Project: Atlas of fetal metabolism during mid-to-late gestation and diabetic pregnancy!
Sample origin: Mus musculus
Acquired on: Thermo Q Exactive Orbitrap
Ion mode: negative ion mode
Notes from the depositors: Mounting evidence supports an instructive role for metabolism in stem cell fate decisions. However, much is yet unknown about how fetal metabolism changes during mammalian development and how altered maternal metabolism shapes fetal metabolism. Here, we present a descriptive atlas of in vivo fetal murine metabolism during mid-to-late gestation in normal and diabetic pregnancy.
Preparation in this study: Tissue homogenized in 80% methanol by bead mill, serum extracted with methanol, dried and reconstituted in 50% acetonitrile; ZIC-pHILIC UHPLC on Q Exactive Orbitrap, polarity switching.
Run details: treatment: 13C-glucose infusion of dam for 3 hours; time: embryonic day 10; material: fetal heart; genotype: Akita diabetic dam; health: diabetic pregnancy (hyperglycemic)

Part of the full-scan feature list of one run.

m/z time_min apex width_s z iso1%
349.0540 10.01 9.4e4 27 - -
183.0291 10.01 8.9e4 58 - -
201.1352 10.01 8.4e4 24 - -
285.0730 10.01 8.3e4 17 - -
94.9917 10.01 4.9e4 37 - -
181.0249 10.01 4.8e4 65 - -
223.0241 10.01 3.7e4 24 - -
461.0273 10.01 3.4e4 14 - -
302.1470 10.01 3.1e4 14 - -
182.9462 10.01 2.9e4 65 - -
185.0271 10.01 2.9e4 123 - -
372.1177 10.01 2.8e4 14 - -
171.0762 10.01 1.5e4 106 - -
206.0090 10.01 1.3e4 17 - -
184.0606 10.01 1.3e4 34 - -
326.9807 10.07 2.1e5 14 - -
154.9740 10.07 1.4e5 17 - -
194.9053 10.07 1.2e5 31 - -
136.0142 10.07 9.6e4 24 - -
116.9274 10.07 8.5e4 31 - -
234.9134 10.07 7.5e4 28 - -
118.9975 10.07 6.6e4 24 - -
281.0701 10.07 5.1e4 14 - -
182.9967 10.07 5.0e4 48 - -
208.0244 10.07 4.8e4 17 - -
224.0196 10.07 4.2e4 24 - -
111.0188 10.07 4.1e4 24 - -
165.0295 10.07 3.9e4 24 - -
179.0092 10.07 3.6e4 38 - -
272.8833 10.07 3.6e4 17 - -
294.9057 10.07 3.4e4 41 - -
175.9458 10.07 3.0e4 41 - -
286.9690 10.07 2.4e4 38 - -
212.0196 10.07 2.3e4 17 - -
253.9236 10.07 2.1e4 18 - -
236.9213 10.07 2.1e4 17 - -
206.0203 10.07 1.9e4 68 - -
236.8735 10.07 1.9e4 34 - -
200.9429 10.07 1.9e4 51 - -
178.9026 10.07 1.8e4 44 - -
138.9404 10.07 1.7e4 31 - -
140.0707 10.07 1.7e4 214 - -
243.0871 10.07 1.4e4 21 - -
274.9063 10.07 1.4e4 14 - -
267.0751 10.07 1.2e4 14 - -
118.9504 10.13 2.0e5 82 - -
252.9242 10.13 1.9e5 28 - -
308.0574 10.13 1.7e5 82 - -
387.0448 10.13 1.6e5 17 - -
182.9348 10.13 1.3e5 92 - -
172.9572 10.13 1.0e5 31 - -
238.9102 10.13 8.2e4 41 - -
192.9189 10.13 6.8e4 35 - -
136.9485 10.13 6.5e4 79 - -
196.9285 10.13 6.1e4 38 - -
330.9015 10.13 5.8e4 21 - -
180.9513 10.13 5.4e4 82 - -
312.8911 10.13 5.2e4 21 - -
220.8993 10.13 5.0e4 48 - -
276.8952 10.13 4.9e4 48 - -
176.9413 10.13 4.2e4 35 - -
254.8754 10.13 4.0e4 41 - -
428.0162 10.13 3.5e4 44 - -
238.8978 10.13 3.4e4 31 - -
149.0081 10.13 3.1e4 25 - -
278.9206 10.13 3.1e4 45 - -
174.9171 10.13 2.8e4 31 - -
402.0111 10.13 2.7e4 14 - -
214.9389 10.13 2.6e4 31 - -
316.8878 10.13 2.6e4 34 - -
358.8692 10.13 2.4e4 38 - -
270.9347 10.13 2.4e4 17 - -
352.8518 10.13 2.3e4 41 - -
182.9271 10.13 2.3e4 34 - -
258.8916 10.13 2.1e4 28 - -
213.0150 10.13 1.9e4 31 - -
222.9147 10.13 1.8e4 14 - -
234.9260 10.13 1.8e4 34 - -
380.8690 10.13 1.6e4 34 - -
260.9101 10.13 1.6e4 31 - -
338.8871 10.13 1.6e4 28 - -
276.9319 10.13 1.5e4 14 - -
330.0395 10.13 1.4e4 17 - -
146.0449 10.19 2.5e5 18 - -
190.0350 10.19 2.3e5 18 - -
182.0088 10.19 2.0e5 25 1 7
271.0573 10.19 1.6e5 14 - -
158.9431 10.19 1.3e5 35 - -
136.9610 10.19 1.1e5 82 - -
152.9261 10.19 9.9e4 79 - -
307.1512 10.19 9.9e4 27 1 14
288.0838 10.19 9.3e4 17 - -
122.9664 10.19 7.7e4 28 - -
222.9992 10.19 7.2e4 21 - -
184.9673 10.19 6.5e4 51 - -
156.9422 10.19 6.2e4 31 - -
224.9156 10.19 5.2e4 21 - -
260.8923 10.19 5.0e4 28 - -
217.0713 10.19 5.0e4 17 - -
286.0132 10.19 4.9e4 38 - -
206.0461 10.19 3.8e4 34 - -
188.9388 10.19 3.0e4 21 - -
134.9244 10.19 2.8e4 79 - -
144.0292 10.19 2.7e4 14 - -
249.0152 10.19 2.6e4 38 - -
405.1280 10.19 2.3e4 17 - -
294.8680 10.19 2.3e4 18 - -
396.8539 10.19 2.2e4 34 - -
166.9565 10.19 2.2e4 31 - -
259.0132 10.19 2.1e4 14 - -
250.9476 10.19 2.0e4 21 - -
456.8463 10.19 1.9e4 45 - -
167.9433 10.19 1.8e4 18 - -
276.8665 10.19 1.7e4 14 - -
278.8905 10.19 1.7e4 21 - -
206.0314 10.19 1.7e4 14 - -
300.9024 10.19 1.6e4 18 - -
204.9128 10.19 1.4e4 14 - -
338.0664 10.25 2.2e5 18 1 12
168.9805 10.25 1.1e5 24 - -
249.9994 10.25 3.3e4 24 - -
121.0032 10.25 3.2e4 14 - -
535.0838 10.25 3.1e4 17 - -
356.8980 10.25 2.9e4 31 - -
140.9772 10.25 2.8e4 28 - -
154.0136 10.25 2.6e4 21 - -
262.9533 10.30 1.8e5 17 - -
209.0297 10.30 1.6e5 27 - -
236.0233 10.30 8.3e4 17 - -
165.0395 10.30 6.2e4 24 - -
340.9304 10.30 5.0e4 14 - -
374.9515 10.30 3.2e4 20 - -
313.0041 10.30 3.0e4 20 - -
261.1496 10.30 1.4e4 141 - -
118.9031 10.30 1.4e4 317 - -
156.0041 10.36 2.0e5 20 - -
88.9954 10.36 1.4e5 13 - -
182.8964 10.36 9.1e4 76 - -
829.0788 10.36 6.9e4 13 - -
142.9798 10.36 6.6e4 45 - -
112.0141 10.36 6.0e4 20 - -
807.0990 10.36 5.1e4 13 - -
94.9918 10.36 5.0e4 21 - -
753.0836 10.36 4.7e4 20 - -
655.1092 10.36 4.6e4 17 - -
747.0701 10.36 4.1e4 20 - -
230.9286 10.36 3.8e4 17 - -
328.9059 10.36 2.9e4 17 - -
234.0042 10.36 2.5e4 17 - -
158.0086 10.36 2.4e4 51 - -
306.9113 10.36 2.2e4 17 - -
246.9315 10.36 1.7e4 17 - -
78.7921 10.36 1.7e4 20 - -
264.9507 10.36 1.5e4 13 - -
731.1014 10.42 2.2e5 20 1 23
209.9754 10.42 2.1e5 17 - -
208.9462 10.42 1.8e5 20 - -
366.9268 10.42 1.7e5 17 1 15
588.0748 10.42 1.6e5 20 1 18
228.9208 10.42 1.3e5 24 - -
300.0758 10.42 9.3e4 17 - -
610.1127 10.42 8.0e4 13 - -
306.9240 10.42 7.8e4 17 - -
306.0666 10.42 7.4e4 17 - -
132.9938 10.42 7.2e4 17 - -
128.9669 10.42 7.0e4 17 - -
144.9445 10.42 6.9e4 17 - -
150.9614 10.42 6.6e4 20 - -
649.0957 10.42 5.7e4 17 - -
112.9868 10.42 4.9e4 20 - -
211.9711 10.42 4.7e4 17 - -
198.0148 10.42 4.5e4 34 - -
365.9305 10.42 4.3e4 13 - -
154.0247 10.42 3.8e4 17 - -
667.0647 10.42 3.8e4 17 1 53
254.9816 10.42 3.3e4 24 - -
286.9244 10.42 3.3e4 13 - -
138.9868 10.42 3.2e4 23 - -
99.9883 10.42 3.1e4 27 - -
822.2322 10.42 3.0e4 13 - -
212.9686 10.42 2.8e4 13 - -
720.1078 10.42 2.8e4 13 - -
851.0591 10.42 2.7e4 13 - -
278.0316 10.42 2.6e4 13 - -
304.5529 10.42 2.4e4 16 - -
184.9375 10.42 2.1e4 33 - -
671.1197 10.42 2.0e4 13 - -
246.8938 10.42 2.0e4 17 - -
170.0814 10.42 1.6e4 328 - -
221.1819 10.42 1.4e4 251 - -
224.9205 10.42 1.4e4 13 - -
121.0431 10.42 1.1e4 23 - -
270.9391 10.47 2.5e5 17 - -
287.9533 10.47 2.2e5 17 - -
220.9391 10.47 2.2e5 16 - -
169.9843 10.47 1.4e5 17 - -
88.9642 10.47 1.1e5 20 - -
88.9898 10.47 9.6e4 16 - -
256.9704 10.47 9.1e4 13 - -
290.9470 10.47 8.4e4 17 - -
289.9490 10.47 8.3e4 17 - -
348.9162 10.47 8.2e4 17 - -
88.9752 10.47 6.8e4 20 - -
269.9429 10.47 6.2e4 17 - -
224.9110 10.47 5.0e4 20 - -
128.9794 10.47 5.0e4 13 - -
88.9907 10.47 4.9e4 16 - -
202.9408 10.47 4.8e4 13 - -
178.9824 10.47 4.6e4 17 - -
88.9808 10.47 4.0e4 13 - -
298.9630 10.47 3.6e4 20 - -
203.0555 10.47 3.3e4 20 - -
244.9522 10.47 3.3e4 13 - -
88.9823 10.47 3.2e4 20 - -
320.9137 10.47 3.1e4 13 - -
769.0929 10.47 3.0e4 13 - -
444.9043 10.47 2.9e4 13 - -
246.0617 10.47 2.5e4 16 - -
314.9462 10.47 2.4e4 16 - -
100.0213 10.47 1.7e4 421 - -
110.0236 10.47 1.7e4 96 - -
269.2487 10.47 1.3e4 307 - -
171.0193 10.47 1.2e4 37 - -
185.1177 10.47 1.1e4 30 - -
171.1212 10.47 1.1e4 62 - -
208.9369 10.53 3.7e5 16 - -
368.9684 10.53 1.3e5 13 - -
298.9168 10.53 8.2e4 23 - -
261.0728 10.53 7.3e4 16 - -
328.8959 10.53 4.4e4 16 - -
198.0038 10.53 4.0e4 34 - -
230.9185 10.53 3.1e4 30 - -
272.9282 10.53 2.5e4 13 - -
554.1226 10.53 2.3e4 16 - -
230.9634 10.53 1.8e4 17 - -
99.0075 10.53 1.7e4 65 - -
127.0754 10.53 1.2e4 300 - -
298.9537 10.58 1.6e5 13 - -
96.9838 10.58 8.4e4 27 - -
194.9976 10.58 8.1e4 13 - -
267.9525 10.58 7.3e4 13 - -
96.9468 10.58 6.7e4 20 - -
176.9258 10.58 6.6e4 13 - -
186.9552 10.58 4.7e4 17 - -
184.9518 10.58 4.0e4 125 - -
247.0571 10.58 3.9e4 20 - -
328.8860 10.58 3.7e4 17 - -
96.9645 10.58 3.6e4 20 - -
180.9806 10.58 3.2e4 33 - -
306.8921 10.58 3.0e4 13 - -
213.0779 10.58 2.2e4 197 - -
208.9240 10.58 2.0e4 13 - -
159.0655 10.58 2.0e4 189 - -
230.9859 10.58 2.0e4 424 - -
142.0863 10.58 1.3e4 259 - -
412.9862 10.58 1.2e4 33 - -
195.9263 10.64 3.3e5 17 - -
336.8586 10.64 3.0e5 17 - -
236.9377 10.64 1.6e5 13 - -
218.9047 10.64 1.5e5 17 - -
182.9908 10.64 1.4e5 48 - -
330.8417 10.64 1.3e5 17 - -
176.9161 10.64 1.3e5 17 - -
98.9631 10.64 1.3e5 17 - -
254.9037 10.64 1.2e5 27 - -
254.8941 10.64 1.2e5 17 - -
97.9582 10.64 1.1e5 17 - -
406.0145 10.64 1.1e5 17 - -
316.8722 10.64 7.0e4 13 - -
79.9558 10.64 7.0e4 17 - -
184.9882 10.64 4.5e4 44 - -
338.8539 10.64 3.9e4 13 - -
136.9515 10.64 3.6e4 23 - -
218.9130 10.64 3.5e4 20 - -
412.8540 10.64 3.3e4 13 - -
217.9085 10.64 3.0e4 13 - -
374.8989 10.64 2.5e4 23 - -
214.9687 10.64 2.3e4 13 - -
120.9367 10.64 2.2e4 23 - -
306.9976 10.64 1.6e4 13 - -
234.8796 10.64 1.5e4 13 - -
226.9536 10.64 1.5e4 139 - -
74.0235 10.64 1.2e4 111 - -
308.0480 10.69 1.6e5 27 - -
232.8831 10.69 1.6e5 20 - -
238.8913 10.69 9.5e4 20 - -
314.8642 10.69 9.3e4 17 - -
96.9555 10.69 9.3e4 20 - -
330.8511 10.69 8.2e4 17 - -
96.9341 10.69 7.6e4 20 - -
136.9390 10.69 6.6e4 23 - -
314.8861 10.69 6.1e4 20 - -
232.8743 10.69 5.9e4 20 - -
352.8328 10.69 5.5e4 17 - -
134.9149 10.69 5.1e4 27 - -
216.8966 10.69 4.5e4 20 - -
296.9217 10.69 3.8e4 23 - -
427.9954 10.69 3.8e4 20 - -
96.9629 10.69 3.3e4 23 - -
434.8361 10.69 3.2e4 17 - -
254.8565 10.69 3.0e4 17 - -
395.0876 10.69 2.8e4 23 - -
294.8865 10.69 2.6e4 20 - -
356.8881 10.69 2.3e4 17 - -
180.9421 10.69 2.3e4 20 - -
236.1734 10.69 1.5e4 58 - -
88.0028 10.69 1.3e4 331 - -
114.0186 10.69 1.2e4 191 - -
482.9610 10.75 1.5e5 27 1 20
182.9552 10.75 1.1e5 152 - -
85.0282 10.75 1.0e5 24 - -
152.9166 10.75 8.3e4 27 - -
336.8682 10.75 8.1e4 27 - -
94.9918 10.75 6.4e4 30 - -
504.9291 10.75 4.2e4 24 - -
218.9438 10.75 3.7e4 23 - -
251.9617 10.75 3.0e4 24 - -
290.9677 10.75 2.9e4 14 - -
260.8733 10.75 2.8e4 17 - -
86.0235 10.75 2.4e4 96 - -
238.8786 10.75 2.4e4 17 - -
175.9364 10.75 2.4e4 20 - -
358.8399 10.75 2.1e4 13 - -
352.8420 10.75 2.1e4 23 - -
312.8927 10.75 1.7e4 38 - -
320.8832 10.75 1.5e4 13 - -
128.0706 10.75 1.4e4 80 - -
338.8627 10.75 1.4e4 17 - -
256.8994 10.75 1.3e4 17 - -
310.0436 10.75 1.2e4 20 - -
199.0971 10.75 1.1e4 105 - -
216.9183 10.81 2.5e5 27 - -
111.0076 10.81 1.4e5 17 1 14
158.9336 10.81 1.1e5 27 - -
252.9147 10.81 9.1e4 17 - -
238.9007 10.81 7.5e4 24 - -
272.9143 10.81 7.0e4 23 - -
314.8961 10.81 6.7e4 34 - -
254.9910 10.81 4.2e4 20 - -
192.9094 10.81 4.2e4 20 - -
224.0197 10.81 3.8e4 24 - -
442.0170 10.81 3.7e4 20 - -
254.8658 10.81 3.4e4 24 - -
176.9318 10.81 3.3e4 24 - -
288.9871 10.81 3.2e4 20 - -
166.9977 10.81 3.0e4 17 - -
222.0152 10.81 2.9e4 34 - -
294.8958 10.81 2.6e4 27 - -
330.0297 10.81 2.2e4 27 - -
183.9882 10.81 2.1e4 20 - -
358.8503 10.81 2.0e4 17 - -
330.8610 10.81 1.6e4 27 - -
286.0038 10.81 1.5e4 17 - -
330.8707 10.81 1.5e4 56 - -
137.0234 10.81 1.4e4 307 - -
156.9387 10.81 1.3e4 74 - -
270.9255 10.86 3.4e5 17 - -
189.0398 10.86 1.4e5 17 - -
348.9026 10.86 9.8e4 14 - -
187.0240 10.86 6.2e4 20 - -
336.8780 10.86 4.3e4 17 - -
262.9534 10.86 4.2e4 21 - -
272.9218 10.86 3.6e4 24 - -
271.9249 10.86 3.5e4 14 - -
224.9061 10.86 3.0e4 17 - -
254.8753 10.86 2.8e4 56 - -
180.0042 10.86 2.6e4 21 - -
200.0027 10.86 2.6e4 412 - -
260.8829 10.86 2.4e4 20 - -
163.0142 10.86 2.4e4 20 - -
189.1240 10.86 2.3e4 17 - -
135.0288 10.86 1.7e4 28 - -
184.0605 10.86 1.6e4 71 - -
417.2353 10.86 1.5e4 24 - -
358.8592 10.86 1.2e4 14 - -
148.0606 10.86 1.1e4 186 - -
155.0088 10.92 1.0e5 21 - -
190.9981 10.92 4.4e4 14 - -
262.0570 10.92 4.3e4 17 - -
237.0251 10.92 3.1e4 14 - -
354.0612 10.92 2.9e4 17 - -
219.0507 10.92 2.9e4 17 - -
139.0060 10.92 1.8e4 122 - -
217.0350 10.92 1.6e4 32 - -
238.0355 10.92 1.5e4 14 - -
194.0292 10.92 1.5e4 14 - -
174.9462 10.98 2.0e5 57 - -
136.0142 10.98 2.0e5 21 - -
157.0133 10.98 6.2e4 14 - -
604.0698 10.98 5.4e4 17 1 29
234.9134 10.98 2.6e4 28 - -
181.0138 10.98 2.2e4 14 - -
292.9237 10.98 1.6e4 49 - -
250.0107 10.98 1.4e4 31 - -
173.0446 10.98 1.4e4 28 - -
334.8796 10.98 1.3e4 21 - -
131.0815 11.03 2.0e5 21 - -
216.9280 11.03 1.5e5 46 - -
118.9504 11.03 1.5e5 74 - -
252.9242 11.03 6.6e4 46 - -
